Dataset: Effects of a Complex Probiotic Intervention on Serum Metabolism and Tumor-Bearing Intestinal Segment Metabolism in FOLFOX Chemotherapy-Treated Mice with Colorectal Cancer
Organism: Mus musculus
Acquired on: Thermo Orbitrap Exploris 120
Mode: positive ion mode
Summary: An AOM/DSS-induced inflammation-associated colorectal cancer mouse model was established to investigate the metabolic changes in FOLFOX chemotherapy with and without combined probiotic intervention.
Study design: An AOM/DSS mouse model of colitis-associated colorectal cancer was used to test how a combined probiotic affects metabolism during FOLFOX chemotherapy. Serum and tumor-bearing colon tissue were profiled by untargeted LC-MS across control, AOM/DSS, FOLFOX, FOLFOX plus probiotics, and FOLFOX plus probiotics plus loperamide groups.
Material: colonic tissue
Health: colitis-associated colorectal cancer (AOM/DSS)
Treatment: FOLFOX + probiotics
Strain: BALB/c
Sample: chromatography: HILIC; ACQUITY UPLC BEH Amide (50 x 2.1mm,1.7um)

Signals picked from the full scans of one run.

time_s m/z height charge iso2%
174 313.162 3.2e5 - -
174 310.965 2.8e5 - -
174 146.165 2.8e6 1 -
174 232.154 1.6e6 - -
174 310.140 1.3e6 - -
174 212.103 1.2e6 - -
174 316.186 9.1e5 - -
174 557.125 7.0e5 - -
174 470.311 6.5e5 - -
174 223.031 4.1e5 - -
174 156.149 3.7e5 - -
174 348.095 3.6e5 - -
174 402.285 3.2e5 - -
174 225.207 2.7e5 - -
175 188.176 3.2e6 1 -
175 106.086 2.4e6 - -
175 129.113 2.2e6 - -
175 136.076 1.8e6 - -
175 119.118 1.7e6 - -
175 83.060 1.6e6 - -
175 188.128 1.5e6 - -
175 74.096 1.3e6 - -
175 147.044 1.1e6 - -
175 329.065 9.8e5 - -
175 169.986 9.3e5 - -
175 433.248 8.7e5 - -
175 264.071 7.5e5 - -
175 345.043 5.9e5 - -
175 123.044 5.8e5 - -
175 97.076 4.9e5 - -
175 88.112 4.4e5 - -
175 280.049 4.0e5 - -
175 119.049 3.9e5 - -
175 85.076 3.5e5 - -
175 101.107 3.4e5 - -
175 286.053 3.3e5 - -
175 477.226 3.0e5 - -
175 130.104 3.0e5 - -
175 357.213 2.6e5 - -
175 200.176 2.6e5 - -
175 162.112 2.5e5 - -
176 141.066 1.5e6 - -
176 309.138 1.1e6 - -
176 166.051 1.0e6 1 -
176 192.123 7.3e5 - -
176 171.149 7.1e5 - -
176 185.960 5.4e5 - -
176 188.074 4.2e5 - -
176 184.003 3.6e5 - -
176 168.025 2.8e5 - -
176 142.035 1.4e6 - -
176 161.128 7.8e5 - -
176 331.209 5.0e5 - -
176 263.074 4.3e5 - -
176 450.101 2.4e5 - -
177 198.061 2.1e6 - -
177 158.012 8.3e5 - -
177 246.145 8.1e5 - -
177 100.112 6.8e5 - -
177 130.102 3.7e5 - -
178 85.030 2.5e6 - -
178 130.086 2.3e6 - -
178 323.218 2.1e6 - -
178 214.039 1.8e6 - -
178 145.049 1.8e6 - -
178 305.207 1.7e6 - -
178 85.028 1.5e6 - -
178 239.087 1.4e6 - -
178 144.102 1.2e6 - -
178 255.065 1.2e6 - -
178 296.124 1.1e6 - -
178 200.103 4.4e5 - -
178 167.031 3.6e5 - -
178 347.193 3.1e5 - -
178 342.238 2.9e5 - -
178 323.039 2.4e6 - -
178 307.222 9.0e5 - -
178 237.181 4.2e5 - -
178 94.928 4.0e5 - -
178 143.035 2.6e5 - -
179 201.934 6.2e5 - -
179 174.123 3.1e5 - -
180 278.952 3.0e6 1 26
180 160.901 2.4e6 - -
180 183.005 2.1e6 - -
180 294.929 1.6e6 - -
180 203.175 1.6e6 - -
180 316.785 1.6e6 - -
180 193.980 1.5e6 - -
180 196.952 4.3e5 - -
180 120.966 3.7e5 - -
181 387.936 2.8e6 - -
181 438.033 2.6e6 - -
181 218.943 2.5e6 - -
181 376.929 2.4e6 1 37
181 289.959 1.9e6 - -
181 140.047 1.6e6 - -
181 156.042 1.3e6 - -
181 193.998 1.1e6 - -
181 389.935 8.4e5 - -
181 139.914 8.1e5 - -
181 279.110 7.1e5 - -
181 164.128 5.4e5 - -
181 274.910 5.2e5 - -
181 356.855 5.0e5 - -
181 189.967 5.0e5 - -
181 220.941 3.7e5 - -
181 193.962 3.5e5 - -
181 291.974 3.0e5 - -
181 257.993 2.7e5 - -
181 375.803 2.5e5 - -
181 316.920 3.2e6 1 22
181 414.897 2.0e6 - -
181 866.687 1.6e6 1 -
181 485.913 1.2e6 - -
181 392.906 1.2e6 - -
181 166.951 1.0e6 - -
181 583.890 9.6e5 - -
181 474.906 9.3e5 1 45
181 572.883 6.4e5 - -
181 454.832 6.1e5 - -
181 320.876 5.9e5 - -
181 416.895 5.8e5 - -
181 490.883 5.7e5 - -
181 335.868 4.7e5 - -
181 362.904 4.0e5 - -
181 389.952 3.8e5 - -
181 574.881 3.1e5 - -
181 77.928 2.7e5 - -
181 670.859 2.6e5 - -
182 960.691 3.1e6 1 108
182 192.906 3.1e6 - -
182 920.756 2.9e6 - -
182 238.913 2.9e6 - -
182 318.878 2.4e6 - -
182 728.800 2.3e6 - -
182 922.754 2.1e6 - -
182 1060.659 1.7e6 - -
182 388.860 1.4e6 - -
182 334.873 1.4e6 - -
182 826.778 1.3e6 - -
182 474.803 1.3e6 - -
182 140.936 1.3e6 - -
182 512.874 1.3e6 - -
182 1062.642 1.2e6 - -
182 717.740 1.1e6 - -
182 376.826 1.1e6 - -
182 220.901 1.0e6 - -
182 608.718 1.0e6 - -
182 834.690 9.9e5 - -
182 785.701 9.8e5 - -
182 122.924 9.8e5 - -
182 610.851 9.7e5 - -
182 432.852 9.2e5 - -
182 514.833 9.2e5 - -
182 804.672 9.2e5 - -
182 786.696 8.9e5 - -
182 884.674 8.7e5 - -
182 728.761 8.1e5 - -
182 736.714 7.8e5 - -
182 194.905 7.3e5 - -
182 612.808 7.3e5 - -
182 572.783 7.0e5 - -
182 237.892 7.0e5 - -
182 737.707 6.6e5 - -
182 416.855 6.1e5 - -
182 514.871 6.1e5 - -
182 787.687 6.0e5 - -
182 966.650 5.9e5 - -
182 294.879 5.7e5 - -
182 390.858 5.6e5 - -
182 112.896 5.4e5 - -
182 433.844 4.9e5 - -
182 74.085 4.8e5 - -
182 650.787 4.7e5 - -
182 490.833 4.5e5 - -
182 708.828 4.5e5 - -
182 208.013 4.2e5 - -
182 756.679 4.0e5 - -
182 906.625 3.8e5 - -
182 748.765 3.7e5 - -
182 516.833 3.6e5 - -
182 631.807 3.5e5 - -
182 334.865 3.4e5 - -
182 588.811 3.3e5 - -
182 236.899 3.2e5 - -
182 614.811 3.1e5 - -
182 588.860 3.1e5 - -
182 394.904 2.9e5 - -
182 936.639 2.8e5 - -
182 534.825 2.4e5 - -
183 584.814 3.3e6 1 57
183 964.666 1.8e6 - -
183 835.684 1.1e6 - -
183 806.653 1.1e6 - -
183 624.750 9.6e5 - -
183 526.773 9.5e5 - -
183 836.674 6.9e5 - -
183 837.670 6.4e5 - -
183 687.723 6.4e5 - -
183 610.720 6.0e5 - -
183 1064.624 5.2e5 - -
183 722.727 5.0e5 - -
183 855.654 4.4e5 - -
183 984.635 4.4e5 - -
183 934.648 4.3e5 - -
183 708.693 4.3e5 - -
183 710.791 4.1e5 - -
183 689.708 3.7e5 - -
183 334.919 3.6e5 - -
183 838.656 3.0e5 - -
183 138.931 2.8e5 - -
183 79.990 2.8e5 - -
183 334.815 2.6e5 - -
183 308.850 2.5e5 - -
183 83.224 2.5e5 - -
183 472.785 3.1e6 - -
183 630.781 3.0e6 1 38
183 428.796 2.8e6 - -
183 668.738 2.1e6 1 45
183 532.805 1.5e6 - -
183 474.784 1.3e6 - -
183 570.760 1.1e6 1 -
183 378.842 1.1e6 - -
183 182.888 9.8e5 - -
183 534.805 8.1e5 - -
183 808.637 7.5e5 - -
183 770.690 7.5e5 - -
183 280.865 7.2e5 - -
183 738.698 6.6e5 - -
183 706.695 6.0e5 - -
183 380.839 5.8e5 - -
183 634.765 5.1e5 - -
183 730.741 4.8e5 - -
183 739.690 4.1e5 - -
183 769.695 3.9e5 - -
183 512.740 3.0e5 - -
183 968.623 2.9e5 - -
183 178.863 2.7e5 - -
183 385.185 2.6e5 - -
184 86.909 2.7e6 - -
184 412.764 2.6e6 1 43
184 180.871 2.4e6 - -
184 274.852 1.9e6 - -
184 632.761 1.3e6 - -
184 374.809 1.2e6 - -
184 634.740 8.0e5 - -
184 510.741 7.2e5 - -
184 222.823 7.0e5 - -
184 534.784 6.3e5 - -
184 572.740 5.1e5 - -
184 276.850 4.7e5 - -
184 184.886 4.3e5 - -
184 376.807 4.2e5 - -
184 672.723 3.9e5 - -
184 224.821 3.6e5 - -
184 336.853 3.0e5 - -
184 203.982 2.9e5 - -
184 474.764 1.1e6 - -
184 384.082 7.2e5 - -
184 636.720 5.6e5 - -
184 672.697 5.5e5 - -
184 246.156 4.9e5 - -
184 476.763 4.5e5 - -
184 138.919 4.1e5 - -
184 574.718 3.7e5 - -
185 232.842 3.1e6 - -
185 70.065 1.9e6 - -
185 376.788 1.1e6 - -
185 276.831 9.3e5 - -
185 234.840 8.6e5 - -
185 284.064 5.1e5 - -
185 674.675 4.8e5 - -
185 179.982 4.8e5 - -
185 378.786 4.3e5 - -
185 536.764 3.6e5 - -
185 278.829 3.2e5 - -
185 338.832 3.1e5 - -
185 350.896 2.6e5 - -
186 414.743 1.7e6 - -
186 129.113 1.3e6 - -
186 174.124 1.2e6 - -
186 260.171 1.1e6 - -
186 416.742 7.4e5 - -
186 318.783 4.6e5 - -
186 120.048 3.5e5 - -
186 614.653 3.3e5 - -
186 454.698 3.1e5 - -
187 370.754 2.4e6 - -
187 638.699 2.0e6 1 54
187 476.744 1.6e6 - -
187 576.699 1.1e6 1 62
187 372.752 1.1e6 - -
187 676.653 9.9e5 1 62
187 514.700 9.2e5 - -
187 255.145 7.4e5 - -
187 227.032 7.3e5 - -
187 478.742 6.9e5 - -
187 538.743 5.7e5 - -
187 876.568 5.5e5 1 81
187 776.610 5.2e5 1 87
187 452.699 5.0e5 - -
187 838.612 4.9e5 1 64
187 516.698 3.6e5 - -
187 616.653 2.9e5 - -
187 816.567 2.9e5 - -
187 438.788 2.8e5 - -
187 366.214 2.7e5 - -
187 348.170 2.5e5 - -
187 738.654 5.3e5 1 72
187 415.738 5.1e5 - -
187 176.128 4.9e5 - -
187 354.780 2.9e5 - -
187 642.697 2.8e5 - -
187 127.050 2.6e5 - -
188 256.082 7.8e5 1 -
188 477.739 3.4e5 - -
189 159.194 2.3e6 - -
189 151.144 1.1e6 - -
189 114.031 8.3e5 - -
189 333.793 4.2e5 - -
189 274.151 3.0e5 - -
189 167.244 2.7e6 - -
189 83.120 1.2e6 - -
189 122.082 1.0e6 - -
189 170.254 5.9e5 - -
189 344.085 5.5e5 - -
189 107.114 2.9e5 - -
189 166.238 2.6e5 - -
189 306.129 2.5e5 - -
190 146.081 9.6e5 - -
190 114.091 7.0e5 - -
190 177.087 4.4e5 - -
190 232.167 2.8e5 - -
191 196.097 1.0e6 - -
191 195.881 4.2e5 - -
191 259.140 3.9e5 - -
191 303.191 3.7e5 - -
191 277.827 2.5e5 - -
192 112.087 2.0e6 - -
192 75.055 1.2e6 - -
192 418.280 8.0e5 - -
192 285.119 7.4e5 - -
192 205.118 5.4e5 - -
192 168.077 3.6e5 - -
192 216.868 3.5e5 - -
192 302.219 3.5e5 - -
192 200.176 2.4e5 - -
193 173.103 3.0e6 1 -
193 283.062 2.9e6 1 9
193 70.065 2.2e6 1 -
193 83.060 2.1e6 - -
193 184.090 1.8e6 1 -
193 148.097 1.8e6 1 -
193 104.071 1.7e6 - -
193 199.119 1.3e6 - -
193 201.117 1.1e6 1 -
193 140.002 8.6e5 - -
193 298.813 8.5e5 - -
193 206.103 8.4e5 - -
193 127.097 7.9e5 - -
193 120.011 5.6e5 - -
193 228.080 5.4e5 - -
193 157.061 5.4e5 - -
193 156.149 4.8e5 - -
193 127.123 4.6e5 - -
193 117.102 3.9e5 - -
193 157.097 3.0e5 - -
193 100.076 2.8e5 - -
193 88.087 2.6e5 - -
193 142.035 2.6e5 - -
193 144.102 2.6e5 - -
193 118.086 2.6e6 1 -
193 121.105 1.8e6 - -
193 416.264 1.1e6 1 -
193 207.097 9.6e5 - -
193 516.314 7.6e5 - -
193 143.081 6.4e5 - -
193 294.181 5.0e5 - -
193 414.249 4.5e5 - -
193 225.207 3.9e5 - -
193 329.182 3.6e5 - -
193 375.199 2.7e5 - -
193 167.048 2.7e5 - -
193 174.149 2.6e5 - -
193 102.128 2.6e5 - -
193 177.125 2.5e5 - -
193 464.091 2.4e5 - -
194 109.076 2.3e6 1 -
194 241.155 1.6e6 1 -
194 230.186 1.6e6 1 -
194 74.096 1.2e6 - -
194 529.294 8.0e5 1 -
194 97.076 7.9e5 - -
194 181.028 7.5e5 - -
194 216.123 7.0e5 - -
194 245.161 6.7e5 - -
194 274.274 4.5e5 1 -
195 165.051 1.8e6 - -
195 171.149 8.7e5 1 -
